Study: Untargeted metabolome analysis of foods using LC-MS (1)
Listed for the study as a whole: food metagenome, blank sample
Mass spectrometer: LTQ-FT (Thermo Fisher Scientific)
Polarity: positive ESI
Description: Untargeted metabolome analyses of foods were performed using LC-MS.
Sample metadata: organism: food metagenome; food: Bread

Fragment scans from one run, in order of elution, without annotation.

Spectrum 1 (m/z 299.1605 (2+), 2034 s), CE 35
120.002 14.0
166.109 22.9
245.285 3.5
267.664 5.4
276.416 100.0
277.240 14.9
287.231 9.9
290.707 98.6
304.264 5.3
432.303 74.1
433.357 23.1
450.350 29.1
451.412 6.2

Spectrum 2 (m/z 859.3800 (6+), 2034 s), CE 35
822.974 20.8
827.724 21.6
829.221 27.7
832.620 29.4
833.865 30.0
834.992 19.3
841.206 27.4
842.267 39.5
845.359 35.5
846.361 72.7
847.364 29.0
849.469 62.1
970.941 20.7
974.274 27.9
981.923 22.5
1001.990 31.8
1006.054 19.7
1019.806 33.8
1222.958 21.6
1228.100 39.6
1261.223 33.0
1310.508 43.4
1903.167 23.4
1977.873 25.4
1983.711 33.4
1985.323 20.8
1987.938 50.8
1995.097 100.0

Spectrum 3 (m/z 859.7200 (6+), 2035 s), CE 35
824.747 25.4
828.796 38.9
831.979 45.8
833.628 37.5
834.999 59.9
838.773 38.9
839.646 28.4
841.175 42.2
843.599 33.6
845.303 99.5
846.277 55.9
846.990 77.4
848.159 42.7
849.470 64.2
851.714 26.6
968.004 38.9
970.598 40.7
974.306 27.0
978.571 40.0
1002.246 34.4
1010.964 41.8
1015.062 34.0
1228.633 33.5
1255.602 26.1
1261.475 24.8
1967.349 42.1
1981.154 100.0
1995.078 75.1

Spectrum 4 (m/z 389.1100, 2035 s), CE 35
271.187 10.0
289.124 100.0
290.146 5.6
371.200 24.7

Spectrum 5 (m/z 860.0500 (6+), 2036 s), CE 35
830.800 18.4
834.510 13.7
835.385 19.6
839.414 21.5
840.383 14.7
842.454 17.6
844.907 19.9
845.882 32.7
846.819 26.7
849.349 57.9
970.577 31.4
974.487 20.1
1891.308 30.9
1899.413 32.5
1910.864 15.3
1915.254 15.3
1921.028 14.8
1926.260 13.7
1935.608 31.1
1940.892 28.8
1948.534 22.8
1953.776 100.0
1957.029 21.9
1976.639 76.5
1986.673 51.3
1987.889 14.4
1990.766 54.4
1996.730 28.6

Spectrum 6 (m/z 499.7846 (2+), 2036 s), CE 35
185.100 11.7
253.200 4.7
320.311 4.5
407.759 18.9
426.281 26.4
426.976 5.3
458.218 32.1
470.998 4.2
481.342 9.6
482.125 6.3
488.946 5.1
490.210 6.4
491.030 28.7
538.029 5.3
541.411 34.8
551.658 6.4
562.071 6.6
614.449 7.8
667.493 5.6
701.469 46.3
702.501 13.0
738.488 6.3
752.398 4.5
814.537 100.0
815.625 14.1
851.587 21.5
852.769 4.9
885.624 8.1

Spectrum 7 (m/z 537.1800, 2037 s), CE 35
289.172 15.9
345.167 3.6
388.985 4.2
419.307 25.4
437.232 100.0
438.302 13.7
471.137 5.5
507.048 4.2
518.539 6.5
519.363 40.8
520.432 12.0
521.788 5.8
522.661 5.5
523.559 8.1
524.492 5.4
525.522 11.7
526.201 4.5
527.218 6.7
528.115 9.6

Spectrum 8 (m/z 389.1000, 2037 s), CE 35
188.990 3.7
271.202 16.1
289.133 100.0
290.068 9.2
371.238 27.6

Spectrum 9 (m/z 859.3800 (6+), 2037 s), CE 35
800.498 10.5
838.210 9.9
840.241 8.6
842.457 19.2
845.356 33.9
848.051 20.5
979.138 8.2
982.416 11.3
984.716 10.7
987.718 17.1
1001.979 23.0
1010.893 9.9
1019.339 9.3
1228.399 12.2
1261.445 8.3
1923.189 61.1
1926.047 10.0
1940.027 17.2
1948.813 11.2
1961.544 23.3
1965.396 32.8
1968.885 22.0
1970.300 73.0
1974.526 12.5
1979.455 100.0
1981.943 19.8
1983.995 30.9
1994.896 14.4

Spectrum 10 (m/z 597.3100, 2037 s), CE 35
287.271 61.6
304.300 100.0
404.237 16.7
414.699 16.1
415.377 27.9
432.322 46.8
433.319 24.3
450.326 84.7
514.198 17.8
524.528 22.9
555.347 14.6
562.400 39.5
566.757 19.3
568.812 23.8
570.474 19.0
572.694 18.5
574.734 19.4
575.678 18.3
578.144 18.8
578.973 25.5
579.812 42.3
580.539 23.5
582.209 35.6
583.337 54.0
584.178 15.9
585.367 80.5
586.317 35.0
587.252 40.5

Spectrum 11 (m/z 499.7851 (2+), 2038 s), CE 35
185.080 12.5
253.106 5.8
407.850 17.2
426.374 25.6
443.372 8.9
458.236 32.2
458.998 5.5
475.380 6.9
478.016 6.2
481.492 7.4
485.595 7.0
486.938 10.3
490.722 23.0
491.425 11.0
535.334 7.2
541.414 34.5
600.282 6.1
614.543 18.7
621.168 16.4
623.750 5.5
701.431 37.8
702.500 11.4
752.556 14.0
814.558 100.0
815.629 20.2
851.583 27.3
852.641 9.1
885.574 13.9

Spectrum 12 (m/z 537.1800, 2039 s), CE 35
271.094 3.8
289.240 12.3
389.349 3.7
419.258 21.0
420.317 3.9
437.219 100.0
438.280 9.5
457.294 5.3
500.656 3.3
519.292 26.2
520.336 14.9
523.210 5.0
525.612 10.7
527.679 5.3
528.304 3.5
